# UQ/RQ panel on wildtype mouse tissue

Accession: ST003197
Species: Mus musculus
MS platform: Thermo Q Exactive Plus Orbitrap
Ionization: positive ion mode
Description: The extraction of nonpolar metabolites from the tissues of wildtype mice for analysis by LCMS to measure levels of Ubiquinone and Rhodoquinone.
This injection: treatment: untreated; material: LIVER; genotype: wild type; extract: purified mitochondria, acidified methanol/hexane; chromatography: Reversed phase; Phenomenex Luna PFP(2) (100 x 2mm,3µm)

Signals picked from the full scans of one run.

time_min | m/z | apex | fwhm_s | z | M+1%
8.52 | 864.6 | 1.3e4 | 20 | - | -
8.53 | 843.7 | 1.4e4 | 6 | - | -
8.53 | 700.6 | 1.4e4 | 2 | - | -
8.53 | 658.5 | 2.4e4 | 4 | - | -
8.54 | 604.5 | 3.8e4 | 2 | - | -
8.54 | 672.5 | 3.3e4 | 1 | - | -
8.54 | 638.6 | 2.9e4 | 1 | - | -
8.54 | 943.7 | 2.4e4 | 2 | - | -
8.54 | 702.5 | 1.8e4 | 3 | - | -
8.54 | 644.5 | 3.9e4 | 6 | - | -
8.54 | 686.5 | 3.3e4 | 5 | 1 | 35
8.54 | 669.6 | 2.8e4 | 5 | - | -
8.54 | 697.6 | 1.8e4 | 1 | - | -
8.54 | 776.6 | 1.6e4 | 11 | - | -
8.54 | 760.8 | 1.5e4 | 4 | - | -
8.54 | 629.5 | 1.6e4 | 1 | - | -
8.55 | 638.6 | 2.7e4 | 1 | - | -
8.55 | 612.6 | 6.8e4 | 2 | - | -
8.55 | 641.4 | 5.9e4 | 3 | - | -
8.55 | 943.7 | 2.8e4 | 2 | - | -
8.55 | 702.5 | 1.9e4 | 2 | 1 | 47
8.55 | 857.6 | 1.9e4 | 1 | - | -
8.55 | 862.6 | 1.7e4 | 1 | - | -
8.55 | 696.7 | 3.9e4 | 4 | - | -
8.55 | 631.6 | 2.7e4 | 1 | - | -
8.55 | 766.6 | 2.6e4 | 1 | - | -
8.56 | 603.5 | 8.7e4 | 1 | - | -
8.56 | 638.6 | 2.8e4 | 1 | - | -
8.56 | 629.5 | 1.5e4 | 1 | - | -
8.56 | 624.6 | 1.4e4 | 7 | - | -
8.56 | 702.5 | 1.9e4 | 2 | - | -
8.56 | 717.6 | 1.4e4 | 6 | - | -
8.57 | 615.6 | 7.8e4 | 11 | - | -
8.57 | 610.6 | 4.4e4 | 4 | - | -
8.57 | 604.5 | 3.9e4 | 2 | - | -
8.57 | 906.8 | 1.9e4 | 1 | - | -
8.57 | 632.6 | 1.5e4 | 3 | - | -
8.57 | 700.5 | 1.3e4 | 3 | - | -
8.58 | 638.6 | 3.0e4 | 2 | - | -
8.58 | 774.6 | 1.8e4 | 1 | - | -
8.58 | 668.6 | 5.4e4 | 9 | - | -
8.58 | 631.6 | 2.4e4 | 2 | - | -
8.58 | 697.7 | 2.1e4 | 2 | - | -
8.58 | 629.5 | 1.6e4 | 1 | - | -
8.58 | 620.4 | 6.1e4 | 1 | - | -
8.58 | 688.5 | 3.0e4 | 1 | - | -
8.59 | 760.8 | 1.6e4 | 2 | - | -
8.59 | 610.6 | 4.1e4 | 1 | - | -
8.59 | 601.5 | 1.3e4 | 1 | 1 | 60
8.59 | 641.4 | 3.8e4 | 1 | - | -
8.60 | 906.9 | 2.1e4 | 3 | - | -
8.60 | 697.7 | 2.3e4 | 6 | 1 | 25
8.60 | 610.6 | 4.3e4 | 1 | 1 | 54
8.60 | 638.6 | 2.8e4 | 2 | 1 | 61
8.60 | 702.5 | 1.8e4 | 2 | 1 | 66
8.61 | 620.4 | 7.1e4 | 6 | - | -
8.61 | 612.6 | 6.5e4 | 3 | 1 | 45
8.61 | 614.6 | 4.9e4 | 10 | - | -
8.61 | 696.7 | 4.3e4 | 4 | - | -
8.61 | 913.7 | 3.8e4 | 25 | - | -
8.61 | 686.4 | 3.1e4 | 4 | 1 | 32
8.61 | 631.6 | 3.0e4 | 2 | - | -
8.61 | 658.5 | 2.8e4 | 19 | - | -
8.61 | 688.5 | 2.8e4 | 2 | - | -
8.61 | 943.7 | 2.5e4 | 9 | - | -
8.61 | 716.6 | 2.4e4 | 3 | - | -
8.61 | 601.5 | 1.6e4 | 2 | - | -
8.61 | 874.8 | 1.6e4 | 11 | - | -
8.61 | 774.6 | 1.4e4 | 1 | - | -
8.61 | 857.6 | 1.4e4 | 1 | - | -
8.61 | 610.2 | 1.4e4 | 2 | - | -
8.61 | 787.6 | 1.4e4 | 4 | - | -
8.61 | 640.6 | 2.8e4 | 3 | - | -
8.61 | 667.6 | 1.3e4 | 2 | - | -
8.61 | 629.5 | 1.6e4 | 2 | - | -
8.61 | 669.6 | 2.5e4 | 3 | - | -
8.61 | 645.5 | 1.9e4 | 26 | - | -
8.61 | 744.6 | 1.5e4 | 2 | 1 | 60
8.62 | 610.6 | 4.0e4 | 0 | 1 | 38
8.62 | 835.6 | 2.0e4 | 15 | - | -
8.62 | 654.6 | 2.6e4 | 5 | - | -
8.62 | 775.6 | 1.5e4 | 4 | - | -
8.62 | 641.6 | 1.5e4 | 1 | - | -
8.62 | 890.7 | 1.4e4 | 4 | - | -
8.62 | 652.6 | 1.4e4 | 2 | - | -
8.62 | 716.6 | 2.2e4 | 2 | - | -
8.63 | 702.5 | 1.6e4 | 1 | - | -
8.63 | 610.6 | 4.7e4 | 2 | - | -
8.63 | 641.4 | 3.7e4 | 1 | - | -
8.63 | 857.6 | 1.5e4 | 2 | - | -
8.63 | 600.5 | 2.7e4 | 1 | - | -
8.63 | 612.6 | 6.7e4 | 3 | 1 | 39
8.63 | 641.4 | 5.7e4 | 1 | - | -
8.63 | 614.6 | 4.7e4 | 1 | - | -
8.63 | 628.5 | 3.8e4 | 1 | - | -
8.63 | 905.6 | 2.0e4 | 3 | 1 | 74
8.63 | 632.6 | 1.7e4 | 10 | - | -
8.63 | 817.6 | 1.4e4 | 11 | 1 | 68
8.63 | 641.6 | 1.3e4 | 1 | - | -
8.64 | 688.5 | 2.8e4 | 3 | - | -
